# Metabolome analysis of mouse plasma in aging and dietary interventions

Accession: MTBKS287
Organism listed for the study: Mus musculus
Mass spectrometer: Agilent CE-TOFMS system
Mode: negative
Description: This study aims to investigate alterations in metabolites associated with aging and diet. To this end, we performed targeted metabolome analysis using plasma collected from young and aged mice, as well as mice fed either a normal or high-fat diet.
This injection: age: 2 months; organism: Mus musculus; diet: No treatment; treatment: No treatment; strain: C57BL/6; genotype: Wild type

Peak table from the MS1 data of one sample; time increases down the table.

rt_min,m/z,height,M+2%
14.88,61.500,1.8e3,-
14.88,61.637,1.6e3,-
14.88,96.974,1.5e3,-
14.89,60.791,2.9e3,-
14.90,120.371,5.1e3,-
14.90,120.536,4.4e3,-
14.90,155.004,2.0e3,-
14.90,118.933,1.8e3,-
14.91,60.117,9.1e3,-
14.91,61.163,2.6e3,-
14.91,137.048,1.4e3,-
14.94,118.794,1.8e3,-
14.95,75.980,1.8e3,-
14.95,106.022,1.6e3,-
14.97,60.569,4.1e3,-
14.97,60.614,3.9e3,-
14.97,60.591,3.8e3,-
14.97,61.660,1.9e3,-
14.98,120.173,8.2e3,-
14.98,61.573,1.8e3,-
14.99,120.991,2.7e3,-
15.00,120.243,6.3e3,-
15.00,120.671,3.5e3,-
15.00,61.090,3.3e3,-
15.00,118.515,2.2e3,-
15.00,96.970,1.6e3,-
15.02,60.148,7.5e3,-
15.02,92.191,3.5e3,-
15.02,61.747,1.7e3,-
15.04,118.439,2.0e3,-
15.04,118.826,1.7e3,-
15.05,120.869,2.8e3,-
15.05,89.021,2.2e3,-
15.06,61.108,3.3e3,-
15.06,62.024,2.5e3,-
15.07,92.219,3.3e3,-
15.08,61.455,1.9e3,-
15.09,120.645,3.8e3,-
15.09,120.786,3.2e3,-
15.09,60.954,2.7e3,-
